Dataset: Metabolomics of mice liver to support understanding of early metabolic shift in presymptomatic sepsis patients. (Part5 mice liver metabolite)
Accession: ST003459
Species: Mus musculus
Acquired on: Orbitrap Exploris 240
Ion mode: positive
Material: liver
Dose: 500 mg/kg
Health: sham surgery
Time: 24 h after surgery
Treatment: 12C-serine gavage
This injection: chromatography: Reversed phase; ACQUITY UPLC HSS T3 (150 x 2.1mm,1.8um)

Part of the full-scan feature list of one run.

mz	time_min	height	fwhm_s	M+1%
704.595	6.33	6.6e5	3	-
452.237	6.33	6.5e5	3	-
705.197	6.33	6.5e5	3	-
409.208	6.33	6.2e5	3	-
468.288	6.33	5.8e5	3	-
250.681	6.33	5.5e5	3	-
673.039	6.33	5.2e5	3	-
880.493	6.33	5.1e5	3	127
766.940	6.33	4.6e5	3	-
359.265	6.33	4.6e5	3	-
524.961	6.33	4.6e5	3	48
587.498	6.33	4.2e5	3	99
511.629	6.33	3.7e5	3	-
300.192	6.33	3.7e5	6	-
587.331	6.33	3.4e5	3	-
549.314	6.33	2.4e5	6	-
750.884	6.34	1.9e6	3	91
259.105	6.34	1.8e6	3	-
120.081	6.34	1.6e6	3	-
353.722	6.34	9.6e5	3	-
500.925	6.34	6.5e5	3	63
670.369	6.34	6.0e5	3	-
392.182	6.34	5.5e5	3	-
670.619	6.34	3.8e5	3	-
130.159	6.35	1.9e6	3	-
292.129	6.35	1.3e6	3	-
659.383	6.35	1.1e6	3	78
678.339	6.35	1.0e6	3	66
458.309	6.35	7.1e5	3	-
694.904	6.35	6.8e5	3	78
424.757	6.35	5.4e5	3	-
372.214	6.35	4.8e5	3	-
643.365	6.35	4.2e5	3	90
388.724	6.35	4.1e5	3	-
838.207	6.35	3.4e5	3	-
440.258	6.35	3.0e5	3	-
418.265	6.35	2.8e5	3	-
183.102	6.35	2.7e5	6	-
172.133	6.35	2.7e5	4	-
199.144	6.35	2.1e5	3	-
436.237	6.37	1.9e6	3	43
441.264	6.37	1.6e6	3	56
696.372	6.37	1.5e6	3	90
464.196	6.37	1.4e6	3	-
467.734	6.37	1.3e6	3	42
327.201	6.37	1.2e6	3	-
573.813	6.37	9.4e5	3	70
452.255	6.37	8.7e5	3	46
321.192	6.37	8.5e5	3	-
638.592	6.37	7.7e5	2	-
502.273	6.37	7.5e5	3	-
731.393	6.37	6.6e5	3	122
726.895	6.37	5.6e5	3	34
364.700	6.37	4.9e5	3	-
912.480	6.37	4.9e5	3	-
638.843	6.37	4.7e5	2	-
407.767	6.37	4.5e5	3	-
653.688	6.37	4.4e5	3	-
187.108	6.37	4.3e5	3	-
623.073	6.37	3.5e5	3	-
569.804	6.37	3.5e5	3	-
622.824	6.37	3.4e5	2	-
638.341	6.37	3.3e5	3	-
503.325	6.37	3.2e5	3	-
830.094	6.37	2.8e5	3	128
548.797	6.37	2.6e5	5	-
393.213	6.37	2.4e5	3	-
565.305	6.38	1.5e6	3	117
836.117	6.38	1.3e6	3	137
522.291	6.38	1.1e6	3	88
691.352	6.38	9.4e5	3	-
631.345	6.38	8.2e5	3	-
631.094	6.38	8.1e5	3	-
608.339	6.38	6.7e5	3	26
502.474	6.38	6.5e5	3	-
606.323	6.38	6.5e5	3	-
630.843	6.38	5.7e5	3	-
489.948	6.38	5.4e5	3	83
617.388	6.38	5.1e5	3	-
287.137	6.38	5.1e5	3	-
568.322	6.38	4.6e5	3	-
424.231	6.38	4.6e5	3	-
595.340	6.38	4.0e5	3	-
389.559	6.38	4.0e5	3	79
806.913	6.38	3.8e5	3	-
563.851	6.38	3.7e5	3	-
395.726	6.38	3.7e5	3	-
583.835	6.38	3.7e5	3	-
261.127	6.38	3.6e5	5	-
878.804	6.38	3.4e5	3	93
802.700	6.38	3.1e5	2	-
396.213	6.38	2.8e5	3	-
642.359	6.38	2.7e5	3	-
386.737	6.38	2.7e5	3	-
642.161	6.38	2.6e5	3	-
707.894	6.38	2.5e5	3	71
333.156	6.39	1.2e6	3	-
329.150	6.39	1.2e6	3	-
659.605	6.39	1.0e6	4	44
272.186	6.39	9.8e5	3	-
632.304	6.39	9.2e5	2	-
645.350	6.39	8.9e5	3	-
422.269	6.39	8.8e5	3	-
507.267	6.39	7.7e5	3	60
645.099	6.39	6.9e5	3	96
659.354	6.39	6.1e5	3	96
253.164	6.39	4.0e5	4	-
617.137	6.39	3.6e5	3	-
511.966	6.39	2.7e5	3	-
591.326	6.40	8.0e5	3	34
784.690	6.40	7.8e5	3	55
628.154	6.40	7.1e5	3	-
516.319	6.40	6.8e5	3	90
810.492	6.40	6.6e5	3	86
393.745	6.40	6.0e5	3	34
627.752	6.40	4.0e5	3	-
567.314	6.40	3.6e5	3	-
421.281	6.40	3.4e5	3	-
576.827	6.41	1.0e6	3	75
672.711	6.41	9.3e5	3	-
379.221	6.41	8.8e5	3	37
672.543	6.41	7.7e5	3	103
756.083	6.41	6.9e5	3	125
627.954	6.41	6.7e5	3	-
807.052	6.41	5.9e5	3	-
384.887	6.41	5.9e5	3	85
807.254	6.41	5.3e5	3	-
784.440	6.41	4.5e5	3	148
806.852	6.41	3.8e5	3	-
672.377	6.41	3.6e5	3	-
576.896	6.41	2.1e5	3	-
786.644	6.42	9.1e5	3	-
786.845	6.42	8.6e5	3	-
507.789	6.42	6.4e5	3	-
787.045	6.42	6.4e5	3	-
620.892	6.42	6.2e5	3	-
328.127	6.42	4.7e5	3	-
782.142	6.42	4.1e5	3	-
807.452	6.42	4.1e5	3	-
786.443	6.42	3.4e5	3	-
781.892	6.42	3.4e5	3	59
513.278	6.42	3.3e5	2	-
279.136	6.42	2.2e5	3	-
482.764	6.43	1.6e6	3	55
741.922	6.43	8.0e5	3	126
324.189	6.43	6.9e5	5	-
366.202	6.43	6.7e5	3	-
402.233	6.43	6.4e5	3	-
532.280	6.43	4.5e5	3	97
461.579	6.43	4.3e5	3	-
742.175	6.43	4.0e5	3	-
650.859	6.43	3.6e5	3	38
388.185	6.43	3.3e5	4	-
834.484	6.43	3.3e5	3	-
592.823	6.43	2.2e5	5	-
701.912	6.44	1.5e6	3	77
524.598	6.44	1.1e6	3	75
632.011	6.44	1.1e6	3	104
691.865	6.44	8.9e5	3	72
780.947	6.44	8.1e5	3	91
180.066	6.44	6.8e5	3	-
105.033	6.44	6.7e5	3	-
491.254	6.44	6.0e5	3	-
703.128	6.44	5.6e5	3	44
603.349	6.44	4.7e5	3	-
684.378	6.44	4.5e5	3	57
641.002	6.44	4.3e5	3	-
703.380	6.44	4.3e5	4	-
786.394	6.44	3.4e5	4	89
474.260	6.44	3.1e5	3	-
559.315	6.44	2.4e5	3	-
281.150	6.46	1.7e6	3	-
613.330	6.46	9.1e5	4	59
390.203	6.46	8.3e5	2	-
564.344	6.46	8.2e5	3	73
557.322	6.46	7.2e5	3	-
595.930	6.46	7.1e5	3	-
686.390	6.46	4.2e5	3	-
712.904	6.46	4.2e5	3	85
302.150	6.46	3.7e5	3	-
589.983	6.46	3.4e5	3	87
507.227	6.46	2.5e5	3	-
423.510	6.46	2.4e5	3	-
354.200	6.47	1.3e6	3	-
701.044	6.47	1.1e6	3	102
706.385	6.47	9.0e5	3	64
216.123	6.47	8.3e5	3	-
215.139	6.47	8.1e5	3	-
202.107	6.47	8.0e5	3	-
724.379	6.47	7.1e5	3	52
724.630	6.47	6.9e5	3	-
316.223	6.47	5.7e5	4	-
272.089	6.47	5.7e5	3	-
529.269	6.47	5.2e5	3	92
421.256	6.47	4.8e5	3	-
334.140	6.47	4.4e5	4	-
744.404	6.47	4.0e5	3	-
683.361	6.47	2.9e5	3	-
568.822	6.47	2.3e5	3	-
476.269	6.47	2.0e5	3	-
678.109	6.48	1.6e6	3	50
733.902	6.48	1.6e6	3	79
678.360	6.48	1.3e6	3	-
522.794	6.48	9.9e5	3	-
677.859	6.48	9.5e5	3	-
347.171	6.48	5.7e5	3	-
611.990	6.48	5.2e5	3	-
430.302	6.48	5.0e5	3	-
369.153	6.48	4.7e5	3	-
810.413	6.48	4.0e5	3	-
903.810	6.48	3.8e5	3	-
583.378	6.48	3.6e5	5	63
810.163	6.48	3.2e5	3	-
695.867	6.48	2.7e5	4	-
704.392	6.48	2.5e5	3	-
760.078	6.48	2.1e5	3	-
249.127	6.49	2.1e6	3	-
267.168	6.49	1.4e6	3	-
784.083	6.49	1.3e6	3	137
86.096	6.49	1.0e6	3	-
298.116	6.49	1.0e6	3	-
588.565	6.49	9.4e5	3	-
259.108	6.49	9.3e5	3	-
711.400	6.49	9.1e5	3	-
359.229	6.49	9.0e5	3	-
117.070	6.49	7.5e5	4	-
545.669	6.49	6.3e5	3	-
588.816	6.49	5.9e5	3	-
371.228	6.49	5.8e5	3	-
205.083	6.49	5.3e5	3	-
728.562	6.49	4.3e5	3	-
728.130	6.49	4.2e5	3	-
827.106	6.49	4.0e5	3	83
766.399	6.49	2.8e5	3	-
417.565	6.50	1.5e6	4	64
536.299	6.50	1.4e6	3	59
385.714	6.50	1.0e6	3	-
420.256	6.50	8.4e5	3	-
695.396	6.50	3.9e5	5	-
680.822	6.50	3.7e5	3	-
723.372	6.50	3.4e5	3	-
377.185	6.50	3.0e5	3	-
633.819	6.50	2.7e5	3	-
316.128	6.50	2.6e5	3	-
545.771	6.50	2.5e5	3	-
407.229	6.50	2.4e5	5	-
752.435	6.50	2.3e5	5	-
378.734	6.51	1.9e6	3	45
285.124	6.51	1.8e6	3	-
490.786	6.51	1.6e6	3	50
492.279	6.51	1.5e6	3	-
492.818	6.51	1.4e6	3	62
104.053	6.51	1.3e6	3	-
508.612	6.51	1.2e6	3	88
478.318	6.51	1.2e6	3	53
420.005	6.51	9.5e5	3	37
652.063	6.51	8.6e5	3	79
569.377	6.51	7.2e5	3	-
773.406	6.51	7.0e5	3	89
726.763	6.51	7.0e5	3	101
822.776	6.51	6.7e5	3	150
651.812	6.51	6.4e5	3	118
565.297	6.51	4.8e5	2	-
753.063	6.51	4.4e5	3	85
488.947	6.51	4.1e5	3	-
829.668	6.51	3.9e5	3	-
868.746	6.51	3.6e5	3	126
829.867	6.51	3.3e5	3	-
545.576	6.51	2.8e5	3	-
387.260	6.52	1.6e6	5	-
626.811	6.52	8.8e5	4	81
317.147	6.52	8.4e5	4	-
586.831	6.52	7.1e5	4	-
691.556	6.52	5.4e5	4	-
750.778	6.52	5.2e5	3	-
587.542	6.52	4.5e5	3	-
409.242	6.52	4.3e5	5	-
435.744	6.52	4.2e5	3	-
693.370	6.52	4.2e5	3	-
394.234	6.52	4.1e5	3	-
418.210	6.52	3.9e5	3	83
829.468	6.52	3.6e5	3	-
675.882	6.52	3.2e5	3	-
870.479	6.52	3.1e5	3	-
130.086	6.52	2.8e5	9	-
444.595	6.52	2.8e5	3	-
587.792	6.52	2.4e5	3	-
414.249	6.52	2.3e5	3	-
787.955	6.53	1.9e6	3	84
789.938	6.53	1.4e6	3	104
529.302	6.53	1.1e6	2	-
166.086	6.53	8.9e5	3	-
72.081	6.53	6.3e5	3	-
401.287	6.53	6.2e5	3	-
446.260	6.53	5.3e5	3	-
751.179	6.53	5.1e5	3	-
750.978	6.53	5.0e5	3	-
174.149	6.53	4.8e5	3	-
577.309	6.53	4.6e5	3	-
751.379	6.53	4.2e5	3	-
636.690	6.53	3.9e5	3	-
382.245	6.53	3.8e5	3	-
603.335	6.53	3.0e5	3	-
288.192	6.53	2.8e5	7	-
579.286	6.53	2.2e5	3	-
637.022	6.53	1.9e5	4	-
711.892	6.54	1.3e6	3	77
765.386	6.54	1.2e6	3	-
702.373	6.54	1.1e6	3	66
765.186	6.54	1.1e6	2	-
765.587	6.54	9.4e5	2	-
484.276	6.54	6.9e5	3	94
579.981	6.54	6.8e5	3	111
682.381	6.54	6.6e5	3	55
366.202	6.54	5.9e5	3	-
725.909	6.54	5.9e5	3	82
512.757	6.54	5.6e5	3	-
765.787	6.54	5.5e5	3	-
673.358	6.54	4.9e5	3	80
713.704	6.54	4.8e5	3	139
360.213	6.54	4.8e5	3	-
386.719	6.54	4.7e5	3	-
665.017	6.54	4.7e5	3	-
774.690	6.54	4.3e5	3	-
619.552	6.54	3.7e5	3	-
501.246	6.54	3.4e5	5	-
709.367	6.54	2.8e5	3	-
637.886	6.54	2.6e5	3	-
869.469	6.54	2.5e5	3	-
909.505	6.54	2.5e5	3	-
606.106	6.54	2.5e5	3	-
671.380	6.54	2.1e5	3	-
421.212	6.55	5.9e5	3	-
681.363	6.55	5.5e5	3	71
705.385	6.55	4.4e5	3	66
682.130	6.55	4.3e5	3	107
634.314	6.55	4.0e5	3	97
475.262	6.55	2.8e5	5	-
665.351	6.55	2.2e5	7	135
639.351	6.55	2.1e5	5	-
485.327	6.57	1.4e6	3	57
463.759	6.57	1.2e6	3	49
345.213	6.57	7.6e5	3	-
164.074	6.57	5.1e5	3	-
364.227	6.57	4.8e5	3	-
503.325	6.57	4.3e5	3	-
638.388	6.57	4.1e5	3	-
690.131	6.57	3.7e5	3	-
794.426	6.57	3.5e5	3	-
690.384	6.57	3.5e5	3	-
688.403	6.57	3.5e5	3	-
252.166	6.57	3.2e5	3	-
529.951	6.57	3.0e5	3	-
852.467	6.57	2.7e5	3	-
689.882	6.57	2.5e5	4	-
565.798	6.57	2.0e5	4	-
867.690	6.58	1.3e6	3	-
867.439	6.58	1.2e6	3	90
478.272	6.58	1.0e6	3	-
651.917	6.58	9.6e5	3	77
434.947	6.58	9.4e5	3	80
867.188	6.58	6.8e5	3	-
868.191	6.58	6.1e5	3	-
132.102	6.58	5.7e5	3	-
781.405	6.58	4.8e5	3	113
575.323	6.58	4.7e5	3	-
334.177	6.58	4.2e5	4	-
120.081	6.58	3.1e5	3	-
764.458	6.58	2.9e5	3	-
687.880	6.58	2.7e5	3	-
444.318	6.58	2.6e5	4	-
260.161	6.59	1.3e6	3	-
282.142	6.59	8.0e5	3	-
620.841	6.59	7.6e5	3	112
566.298	6.59	6.5e5	3	71
542.799	6.59	6.3e5	3	-
489.773	6.59	3.3e5	3	-
698.374	6.59	3.2e5	3	-
223.154	6.59	2.5e5	9	-
713.387	6.59	2.4e5	3	-
472.325	6.60	1.9e6	3	-
846.467	6.60	1.4e6	3	101
514.372	6.60	1.1e6	3	-
664.335	6.60	8.2e5	3	-
371.235	6.60	7.6e5	3	-
616.342	6.60	7.2e5	3	-
324.189	6.60	6.7e5	3	-
822.612	6.60	5.9e5	3	-
542.349	6.60	5.5e5	3	-
769.424	6.60	5.3e5	3	102
922.216	6.60	4.5e5	3	-
768.189	6.60	4.4e5	3	-
768.390	6.60	4.3e5	3	-
822.812	6.60	3.9e5	3	-
685.883	6.60	3.8e5	5	-
336.226	6.60	3.7e5	3	-
328.210	6.60	3.5e5	3	-
801.397	6.60	3.4e5	3	-
650.020	6.60	2.4e5	5	-
522.340	6.61	1.9e6	3	52
